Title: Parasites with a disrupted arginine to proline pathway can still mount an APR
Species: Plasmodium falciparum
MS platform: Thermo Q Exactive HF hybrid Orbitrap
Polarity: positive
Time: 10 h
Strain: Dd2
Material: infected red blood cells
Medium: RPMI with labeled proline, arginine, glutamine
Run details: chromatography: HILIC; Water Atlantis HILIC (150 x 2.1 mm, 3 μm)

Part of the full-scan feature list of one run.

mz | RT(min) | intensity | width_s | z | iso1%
210.196 | 8.77 | 1.8e6 | 3 | 1 | 13
144.982 | 8.77 | 8.3e5 | 3 | - | -
196.169 | 8.77 | 3.1e6 | 2 | - | -
100.076 | 8.77 | 2.9e6 | 1 | - | -
118.086 | 8.77 | 8.9e5 | 6 | - | -
100.075 | 8.78 | 2.8e6 | 1 | - | -
153.033 | 8.78 | 1.0e6 | 2 | - | -
139.988 | 8.79 | 4.8e5 | 5 | - | -
104.107 | 8.79 | 1.1e6 | 4 | - | -
124.087 | 8.79 | 1.0e6 | 7 | - | -
221.170 | 8.79 | 9.4e5 | 4 | 2 | 26
130.159 | 8.79 | 6.8e5 | 5 | - | -
172.133 | 8.79 | 6.4e5 | 52 | - | -
169.046 | 8.79 | 5.0e5 | 12 | 1 | 13
203.007 | 8.79 | 4.4e5 | 4 | 1 | 6
199.188 | 8.80 | 6.0e5 | 2 | - | -
146.980 | 8.80 | 4.0e5 | 4 | - | -
74.096 | 8.80 | 2.3e6 | 4 | - | -
111.009 | 8.80 | 6.0e5 | 6 | 1 | 7
128.019 | 8.81 | 2.6e6 | 2 | 1 | 14
158.027 | 8.81 | 1.9e6 | 3 | - | -
216.085 | 8.81 | 1.2e6 | 1 | - | -
214.093 | 8.81 | 3.8e5 | 1 | - | -
158.027 | 8.82 | 1.9e6 | 2 | - | -
216.085 | 8.82 | 1.0e6 | 2 | - | -
118.065 | 8.82 | 6.4e5 | 3 | - | -
100.076 | 8.83 | 3.1e6 | 4 | - | -
128.019 | 8.83 | 2.6e6 | 2 | - | -
143.959 | 8.83 | 5.8e5 | 3 | 1 | 3
130.159 | 8.83 | 6.6e5 | 3 | - | -
142.948 | 8.83 | 4.0e5 | 16 | - | -
82.537 | 8.83 | 3.8e5 | 2 | - | -
196.170 | 8.83 | 3.3e6 | 9 | - | -
196.181 | 8.83 | 3.0e6 | 2 | 1 | 13
530.282 | 8.83 | 6.3e5 | 7 | - | -
141.958 | 8.83 | 4.1e5 | 4 | - | -
205.126 | 8.84 | 7.8e5 | 2 | 1 | 8
184.985 | 8.84 | 1.3e6 | 1 | - | -
118.086 | 8.84 | 1.0e6 | 4 | - | -
152.036 | 8.84 | 9.9e5 | 3 | - | -
199.189 | 8.84 | 6.3e5 | 1 | 1 | 7
110.009 | 8.85 | 3.6e6 | 2 | - | -
128.019 | 8.85 | 2.5e6 | 3 | 1 | 13
158.027 | 8.86 | 2.0e6 | 5 | - | -
141.000 | 8.86 | 7.1e5 | 7 | - | -
124.087 | 8.87 | 8.8e5 | 1 | - | -
182.985 | 8.87 | 5.4e5 | 1 | - | -
146.980 | 8.88 | 4.1e5 | 3 | - | -
141.000 | 8.90 | 7.5e5 | 3 | - | -
125.986 | 8.91 | 3.5e6 | 2 | - | -
124.087 | 8.91 | 1.0e6 | 7 | - | -
146.980 | 8.91 | 4.4e5 | 3 | - | -
110.009 | 8.92 | 2.9e6 | 3 | - | -
84.960 | 8.92 | 1.6e6 | 2 | - | -
143.997 | 8.92 | 7.7e5 | 2 | - | -
146.117 | 8.93 | 3.4e6 | 2 | - | -
158.027 | 8.93 | 2.2e6 | 2 | - | -
143.997 | 8.94 | 9.0e5 | 1 | - | -
152.947 | 8.94 | 5.2e5 | 2 | 1 | 3
100.076 | 8.94 | 3.1e6 | 2 | - | -
74.096 | 8.94 | 2.5e6 | 4 | - | -
187.225 | 8.94 | 1.3e6 | 2 | - | -
118.065 | 8.94 | 6.4e5 | 3 | - | -
280.190 | 8.94 | 4.4e5 | 42 | - | -
152.036 | 8.94 | 5.8e5 | 6 | - | -
110.009 | 8.95 | 2.4e6 | 5 | - | -
187.225 | 8.95 | 1.3e6 | 6 | - | -
182.985 | 8.95 | 4.7e5 | 4 | - | -
84.960 | 8.95 | 3.0e6 | 1 | - | -
146.980 | 8.96 | 4.0e5 | 2 | 1 | 7
118.086 | 8.96 | 2.6e6 | 6 | - | -
143.997 | 8.96 | 1.2e6 | 2 | - | -
100.076 | 8.97 | 3.2e6 | 2 | - | -
143.997 | 8.97 | 1.3e6 | 2 | - | -
182.985 | 8.97 | 1.0e6 | 2 | - | -
144.982 | 8.98 | 9.7e5 | 8 | - | -
130.159 | 8.98 | 6.9e5 | 5 | - | -
84.960 | 8.98 | 3.4e6 | 3 | - | -
199.188 | 8.99 | 6.7e5 | 8 | - | -
188.128 | 8.99 | 4.5e5 | 1 | - | -
102.128 | 9.00 | 6.0e5 | 16 | - | -
143.997 | 9.00 | 1.4e6 | 7 | - | -
152.947 | 9.00 | 8.3e5 | 4 | - | -
163.133 | 9.01 | 4.8e5 | 19 | - | -
100.076 | 9.01 | 3.1e6 | 1 | - | -
188.128 | 9.02 | 7.0e5 | 3 | - | -
100.076 | 9.03 | 3.0e6 | 2 | - | -
216.085 | 9.03 | 1.2e6 | 15 | - | -
141.000 | 9.03 | 7.7e5 | 9 | - | -
128.019 | 9.03 | 6.6e5 | 3 | - | -
163.133 | 9.03 | 4.3e5 | 2 | - | -
84.960 | 9.03 | 3.5e6 | 3 | 1 | 2
152.947 | 9.03 | 7.3e5 | 1 | - | -
140.068 | 9.04 | 8.9e5 | 4 | - | -
146.980 | 9.04 | 4.0e5 | 1 | - | -
124.087 | 9.05 | 8.7e5 | 10 | - | -
177.958 | 9.05 | 3.9e5 | 22 | - | -
119.090 | 9.06 | 6.1e5 | 1 | - | -
131.118 | 9.06 | 4.8e5 | 1 | - | -
196.169 | 9.06 | 3.4e6 | 2 | - | -
146.980 | 9.06 | 4.6e5 | 10 | - | -
158.027 | 9.07 | 1.9e6 | 3 | - | -
156.042 | 9.07 | 5.6e5 | 6 | 1 | 5
74.096 | 9.08 | 2.3e6 | 1 | - | -
144.982 | 9.08 | 9.5e5 | 2 | - | -
130.159 | 9.08 | 7.3e5 | 7 | - | -
140.068 | 9.08 | 1.2e6 | 3 | - | -
152.947 | 9.08 | 8.0e5 | 4 | 1 | 3
163.133 | 9.09 | 4.7e5 | 7 | - | -
158.027 | 9.09 | 2.1e6 | 2 | - | -
184.985 | 9.10 | 6.1e5 | 2 | - | -
100.076 | 9.11 | 2.9e6 | 1 | - | -
74.096 | 9.11 | 2.1e6 | 1 | - | -
265.177 | 9.11 | 3.8e5 | 13 | - | -
309.137 | 9.11 | 3.8e5 | 5 | - | -
141.000 | 9.12 | 7.6e5 | 3 | - | -
102.128 | 9.12 | 5.7e5 | 2 | - | -
156.042 | 9.12 | 5.8e5 | 2 | - | -
196.169 | 9.13 | 3.5e6 | 4 | 1 | 1
100.075 | 9.13 | 3.3e6 | 4 | - | -
74.096 | 9.13 | 2.4e6 | 2 | - | -
144.982 | 9.13 | 1.1e6 | 5 | - | -
143.997 | 9.13 | 1.3e6 | 2 | - | -
140.068 | 9.14 | 1.4e6 | 3 | - | -
152.947 | 9.14 | 7.0e5 | 1 | - | -
130.159 | 9.14 | 7.3e5 | 18 | - | -
100.075 | 9.15 | 2.9e6 | 1 | - | -
184.985 | 9.15 | 8.0e5 | 4 | - | -
152.947 | 9.15 | 6.6e5 | 4 | - | -
199.188 | 9.15 | 6.4e5 | 7 | - | -
158.027 | 9.15 | 2.3e6 | 2 | - | -
141.000 | 9.15 | 8.3e5 | 2 | - | -
156.042 | 9.15 | 7.6e5 | 5 | 1 | 7
142.026 | 9.15 | 4.9e5 | 3 | - | -
100.075 | 9.17 | 3.0e6 | 3 | - | -
74.096 | 9.17 | 2.3e6 | 4 | - | -
124.087 | 9.17 | 9.0e5 | 2 | - | -
158.027 | 9.18 | 2.2e6 | 2 | - | -
141.958 | 9.19 | 3.2e6 | 2 | 1 | 3
182.985 | 9.19 | 2.9e6 | 2 | 1 | 5
159.969 | 9.19 | 4.9e5 | 7 | - | -
146.165 | 9.19 | 3.8e5 | 36 | - | -
142.026 | 9.19 | 6.2e5 | 1 | - | -
216.085 | 9.21 | 1.0e6 | 2 | - | -
140.068 | 9.21 | 9.5e5 | 2 | - | -
124.087 | 9.21 | 8.6e5 | 3 | - | -
100.075 | 9.22 | 3.1e6 | 2 | - | -
144.982 | 9.22 | 9.2e5 | 4 | - | -
152.947 | 9.22 | 6.4e5 | 2 | - | -
163.133 | 9.22 | 4.4e5 | 4 | - | -
143.997 | 9.22 | 1.2e6 | 8 | - | -
146.980 | 9.22 | 4.1e5 | 2 | - | -
102.128 | 9.23 | 6.0e5 | 5 | - | -
102.128 | 9.24 | 6.0e5 | 4 | - | -
151.035 | 9.24 | 3.9e5 | 2 | - | -
84.960 | 9.25 | 2.7e6 | 3 | - | -
144.982 | 9.26 | 8.8e5 | 3 | - | -
100.075 | 9.26 | 2.9e6 | 1 | - | -
152.947 | 9.26 | 5.8e5 | 7 | - | -
146.980 | 9.26 | 4.0e5 | 10 | - | -
124.087 | 9.27 | 8.4e5 | 11 | - | -
375.223 | 9.27 | 3.8e5 | 5 | - | -
196.169 | 9.28 | 3.3e6 | 5 | - | -
279.093 | 9.28 | 1.0e6 | 30 | - | -
142.026 | 9.28 | 6.7e5 | 12 | - | -
100.075 | 9.28 | 3.0e6 | 3 | - | -
184.985 | 9.28 | 5.5e5 | 1 | - | -
144.982 | 9.29 | 7.8e5 | 9 | - | -
158.027 | 9.29 | 2.6e6 | 2 | - | -
141.000 | 9.29 | 8.1e5 | 11 | 1 | 8
157.170 | 9.30 | 2.1e6 | 2 | - | -
167.013 | 9.30 | 2.5e6 | 1 | - | -
118.065 | 9.30 | 7.1e5 | 5 | - | -
140.068 | 9.30 | 6.3e5 | 2 | - | -
131.118 | 9.30 | 3.8e5 | 5 | - | -
194.115 | 9.31 | 8.0e5 | 12 | - | -
159.969 | 9.31 | 3.8e5 | 4 | - | -
194.154 | 9.31 | 3.7e5 | 64 | - | -
175.119 | 9.32 | 2.9e6 | 1 | - | -
196.169 | 9.33 | 3.3e6 | 2 | - | -
157.170 | 9.33 | 2.5e6 | 2 | 1 | 11
167.013 | 9.33 | 2.4e6 | 1 | - | -
102.128 | 9.33 | 6.0e5 | 4 | - | -
178.116 | 9.33 | 4.4e5 | 1 | - | -
123.055 | 9.33 | 3.9e5 | 2 | - | -
84.960 | 9.33 | 2.3e6 | 8 | - | -
178.122 | 9.34 | 3.1e6 | 2 | - | -
199.101 | 9.34 | 1.4e6 | 2 | - | -
167.013 | 9.34 | 2.7e6 | 11 | - | -
74.096 | 9.34 | 2.2e6 | 2 | - | -
664.115 | 9.34 | 1.3e6 | 7 | - | -
172.133 | 9.34 | 6.1e5 | 10 | - | -
199.188 | 9.35 | 6.6e5 | 4 | - | -
118.065 | 9.35 | 6.9e5 | 2 | - | -
158.027 | 9.36 | 2.5e6 | 3 | - | -
216.085 | 9.36 | 1.4e6 | 4 | - | -
197.101 | 9.36 | 3.8e5 | 6 | 1 | 21
199.101 | 9.36 | 2.1e6 | 3 | - | -
176.116 | 9.36 | 7.1e5 | 5 | - | -
141.958 | 9.37 | 1.9e6 | 1 | - | -
182.985 | 9.37 | 1.6e6 | 1 | - | -
184.985 | 9.37 | 6.1e5 | 6 | - | -
130.097 | 9.37 | 5.7e5 | 6 | - | -
196.169 | 9.37 | 3.5e6 | 4 | - | -
100.075 | 9.37 | 3.2e6 | 5 | - | -
178.116 | 9.37 | 9.6e5 | 4 | 1 | 8
143.997 | 9.37 | 7.5e5 | 4 | - | -
118.065 | 9.37 | 6.3e5 | 1 | - | -
353.230 | 9.38 | 1.4e6 | 3 | 1 | 11
351.230 | 9.38 | 5.3e5 | 4 | 1 | 18
216.085 | 9.38 | 1.0e6 | 2 | - | -
294.197 | 9.39 | 9.9e5 | 7 | 1 | 12
123.055 | 9.39 | 5.8e5 | 13 | - | -
144.102 | 9.40 | 2.1e6 | 5 | 1 | 7
102.128 | 9.40 | 6.1e5 | 7 | - | -
199.189 | 9.40 | 5.6e5 | 2 | - | -
118.065 | 9.40 | 6.3e5 | 2 | - | -
118.071 | 9.41 | 3.7e5 | 1 | - | -
118.086 | 9.42 | 2.7e6 | 2 | - | -
156.077 | 9.42 | 1.1e6 | 2 | - | -
141.000 | 9.42 | 7.2e5 | 2 | - | -
135.097 | 9.43 | 9.1e5 | 1 | - | -
100.075 | 9.43 | 3.0e6 | 1 | - | -
143.997 | 9.43 | 7.4e5 | 6 | - | -
117.087 | 9.43 | 4.0e5 | 1 | - | -
158.027 | 9.44 | 2.2e6 | 4 | - | -
117.087 | 9.44 | 2.1e6 | 1 | - | -
216.085 | 9.44 | 1.1e6 | 4 | - | -
196.169 | 9.45 | 3.3e6 | 2 | - | -
117.074 | 9.45 | 1.2e6 | 1 | - | -
100.075 | 9.45 | 3.1e6 | 3 | - | -
115.087 | 9.45 | 2.2e6 | 1 | - | -
156.077 | 9.45 | 1.9e6 | 2 | - | -
279.093 | 9.45 | 1.2e6 | 10 | - | -
144.982 | 9.45 | 7.5e5 | 3 | - | -
130.159 | 9.45 | 7.1e5 | 4 | - | -
157.079 | 9.46 | 1.3e6 | 1 | - | -
196.169 | 9.47 | 3.3e6 | 2 | - | -
184.985 | 9.47 | 4.2e5 | 3 | - | -
141.958 | 9.47 | 1.4e6 | 2 | - | -
182.985 | 9.47 | 1.1e6 | 1 | - | -
141.000 | 9.47 | 7.6e5 | 3 | - | -
156.077 | 9.47 | 1.7e6 | 2 | - | -
155.079 | 9.47 | 1.3e6 | 2 | - | -
179.061 | 9.47 | 6.5e5 | 2 | - | -
199.188 | 9.47 | 6.0e5 | 3 | - | -
124.087 | 9.48 | 7.7e5 | 13 | - | -
70.065 | 9.48 | 6.4e5 | 4 | 1 | 8
157.079 | 9.49 | 2.7e6 | 3 | - | -
117.074 | 9.49 | 2.7e6 | 3 | 1 | 4
158.027 | 9.49 | 2.1e6 | 2 | - | -
156.077 | 9.49 | 1.5e6 | 2 | - | -
155.079 | 9.49 | 1.3e6 | 2 | - | -
216.085 | 9.49 | 1.1e6 | 2 | - | -
71.062 | 9.49 | 1.0e6 | 4 | 1 | 4
134.100 | 9.50 | 1.4e6 | 3 | 1 | 3
194.154 | 9.50 | 4.1e5 | 2 | - | -
72.081 | 9.50 | 3.3e6 | 1 | - | -
74.096 | 9.50 | 1.9e6 | 4 | - | -
196.169 | 9.50 | 3.3e6 | 2 | - | -
100.075 | 9.50 | 3.1e6 | 3 | - | -
89.107 | 9.50 | 1.8e6 | 1 | - | -
163.133 | 9.50 | 5.2e5 | 25 | - | -
90.104 | 9.51 | 4.1e5 | 1 | - | -
182.985 | 9.51 | 1.8e6 | 2 | 1 | 2
144.982 | 9.52 | 7.7e5 | 4 | - | -
178.123 | 9.52 | 8.1e5 | 1 | - | -
158.027 | 9.53 | 2.3e6 | 2 | - | -
90.104 | 9.53 | 9.8e5 | 1 | - | -
141.000 | 9.53 | 7.6e5 | 2 | - | -
136.101 | 9.53 | 5.4e5 | 1 | - | -
169.094 | 9.53 | 4.4e5 | 1 | - | -
196.169 | 9.54 | 3.2e6 | 3 | - | -
167.013 | 9.54 | 1.7e6 | 10 | - | -
189.134 | 9.54 | 1.3e6 | 1 | - | -
142.026 | 9.54 | 4.1e5 | 12 | - | -
71.062 | 9.54 | 5.0e5 | 5 | - | -
216.085 | 9.54 | 1.2e6 | 2 | - | -
115.087 | 9.55 | 2.1e6 | 1 | - | -
191.076 | 9.55 | 9.6e5 | 1 | - | -
199.189 | 9.55 | 5.7e5 | 2 | 1 | 9
266.174 | 9.55 | 4.4e5 | 51 | - | -
73.078 | 9.55 | 2.1e6 | 2 | - | -
155.079 | 9.55 | 1.1e6 | 1 | - | -
90.104 | 9.56 | 1.9e6 | 2 | - | -
141.958 | 9.56 | 1.7e6 | 2 | 1 | 5
117.074 | 9.56 | 1.2e6 | 1 | - | -
70.065 | 9.56 | 4.0e5 | 1 | - | -
148.109 | 9.56 | 6.9e5 | 1 | - | -
157.079 | 9.57 | 1.7e6 | 4 | - | -
115.087 | 9.57 | 2.1e6 | 3 | - | -
189.134 | 9.57 | 1.7e6 | 4 | 1 | 8
117.074 | 9.57 | 1.1e6 | 4 | 1 | 4
156.077 | 9.57 | 6.6e5 | 6 | - | -
155.079 | 9.57 | 8.6e5 | 4 | - | -
90.111 | 9.57 | 3.9e5 | 8 | - | -
359.163 | 9.59 | 2.2e6 | 4 | 1 | 13
74.096 | 9.59 | 1.4e6 | 1 | - | -
527.251 | 9.59 | 1.4e6 | 4 | 1 | 20
170.098 | 9.59 | 1.4e6 | 2 | 1 | 6
148.110 | 9.59 | 1.3e6 | 4 | 1 | 9
73.084 | 9.59 | 1.0e6 | 4 | - | -
255.145 | 9.59 | 4.2e5 | 4 | - | -
101.107 | 9.59 | 4.0e5 | 4 | - | -
185.068 | 9.59 | 3.9e5 | 6 | - | -
125.986 | 9.60 | 3.1e6 | 2 | - | -
118.086 | 9.60 | 2.2e6 | 3 | - | -
231.065 | 9.60 | 1.1e6 | 6 | 1 | 9
309.165 | 9.60 | 6.5e5 | 6 | 1 | 22
115.087 | 9.61 | 1.7e6 | 2 | - | -
331.147 | 9.61 | 4.5e5 | 5 | 1 | 16
247.037 | 9.61 | 3.9e5 | 3 | - | -
118.065 | 9.61 | 6.9e5 | 2 | - | -
194.154 | 9.62 | 3.9e5 | 20 | - | -
100.075 | 9.62 | 3.1e6 | 3 | - | -
129.102 | 9.62 | 2.2e6 | 1 | - | -
131.090 | 9.63 | 2.4e6 | 2 | - | -
158.027 | 9.63 | 2.5e6 | 3 | - | -
216.085 | 9.63 | 1.3e6 | 6 | - | -
118.086 | 9.64 | 2.2e6 | 3 | - | -
131.090 | 9.64 | 2.0e6 | 2 | - | -
229.154 | 9.65 | 8.0e5 | 5 | 1 | 13
125.986 | 9.66 | 3.2e6 | 4 | - | -
84.960 | 9.66 | 1.1e6 | 1 | - | -
124.087 | 9.66 | 7.3e5 | 3 | - | -
199.188 | 9.66 | 6.9e5 | 10 | 1 | 5
203.150 | 9.66 | 4.2e5 | 5 | 1 | 13
118.086 | 9.66 | 2.1e6 | 3 | - | -
74.096 | 9.66 | 2.0e6 | 7 | - | -
73.078 | 9.66 | 1.4e6 | 2 | - | -
102.128 | 9.66 | 6.1e5 | 2 | - | -
141.958 | 9.67 | 1.5e6 | 2 | - | -
216.085 | 9.67 | 1.3e6 | 5 | - | -
84.960 | 9.67 | 1.2e6 | 2 | - | -
141.000 | 9.67 | 8.4e5 | 5 | - | -
100.075 | 9.68 | 3.0e6 | 3 | - | -
115.087 | 9.68 | 5.6e5 | 2 | - | -
167.013 | 9.69 | 1.3e6 | 3 | - | -
73.078 | 9.69 | 9.6e5 | 4 | - | -
74.096 | 9.70 | 2.0e6 | 1 | - | -
89.107 | 9.70 | 3.3e6 | 2 | - | -
158.027 | 9.71 | 2.3e6 | 2 | - | -
118.065 | 9.71 | 7.1e5 | 2 | - | -
100.075 | 9.71 | 3.2e6 | 2 | - | -
118.086 | 9.72 | 2.0e6 | 2 | - | -
148.116 | 9.72 | 1.1e6 | 3 | - | -
125.986 | 9.72 | 2.8e6 | 1 | - | -
74.096 | 9.73 | 2.0e6 | 3 | - | -
84.960 | 9.73 | 1.1e6 | 5 | - | -
102.128 | 9.73 | 6.2e5 | 3 | - | -
196.169 | 9.73 | 3.4e6 | 10 | - | -
279.093 | 9.73 | 1.3e6 | 52 | - | -
130.159 | 9.73 | 7.6e5 | 14 | - | -
144.982 | 9.73 | 6.8e5 | 12 | - | -
118.065 | 9.74 | 6.3e5 | 2 | - | -
100.076 | 9.75 | 3.1e6 | 3 | - | -
158.027 | 9.75 | 2.4e6 | 2 | - | -
124.087 | 9.75 | 6.9e5 | 4 | - | -
216.085 | 9.75 | 1.3e6 | 2 | - | -
73.078 | 9.75 | 6.7e5 | 1 | - | -
89.107 | 9.76 | 2.5e6 | 3 | - | -
125.986 | 9.77 | 2.6e6 | 2 | - | -
141.958 | 9.77 | 1.5e6 | 4 | - | -
144.982 | 9.78 | 6.5e5 | 2 | - | -
122.071 | 9.79 | 1.5e6 | 1 | - | -
174.160 | 9.79 | 4.2e5 | 1 | - | -
125.986 | 9.80 | 2.8e6 | 2 | - | -
130.086 | 9.80 | 1.5e6 | 3 | - | -
124.087 | 9.80 | 7.1e5 | 3 | - | -
141.000 | 9.80 | 7.8e5 | 2 | - | -
118.071 | 9.80 | 3.8e5 | 2 | - | -
73.078 | 9.82 | 4.9e5 | 3 | - | -
125.986 | 9.82 | 2.7e6 | 4 | - | -
216.085 | 9.82 | 1.1e6 | 4 | - | -
118.065 | 9.82 | 6.8e5 | 3 | - | -
234.181 | 9.83 | 1.4e6 | 5 | 1 | 11
172.133 | 9.83 | 6.6e5 | 22 | - | -
74.096 | 9.83 | 2.0e6 | 5 | - | -
141.000 | 9.83 | 6.7e5 | 1 | - | -
118.065 | 9.83 | 6.2e5 | 1 | - | -
130.159 | 9.83 | 7.3e5 | 4 | - | -
144.048 | 9.84 | 1.8e6 | 5 | 1 | 7
141.958 | 9.84 | 1.7e6 | 9 | - | -
182.985 | 9.84 | 1.5e6 | 5 | - | -
100.076 | 9.84 | 3.1e6 | 2 | - | -
130.086 | 9.84 | 1.0e6 | 2 | - | -
144.982 | 9.85 | 7.0e5 | 6 | - | -
73.078 | 9.86 | 4.3e5 | 3 | - | -
89.107 | 9.86 | 1.4e6 | 1 | - | -
72.081 | 9.87 | 3.4e6 | 2 | - | -
84.960 | 9.87 | 1.0e6 | 16 | - | -
89.107 | 9.87 | 1.3e6 | 2 | - | -
199.189 | 9.87 | 6.5e5 | 5 | - | -
177.119 | 9.88 | 5.3e5 | 3 | - | -
158.027 | 9.88 | 2.2e6 | 5 | - | -
141.000 | 9.88 | 8.2e5 | 2 | - | -
188.176 | 9.88 | 8.0e5 | 1 | - | -
196.170 | 9.88 | 3.4e6 | 8 | - | -
100.076 | 9.88 | 3.2e6 | 1 | - | -
216.085 | 9.88 | 1.2e6 | 4 | - | -
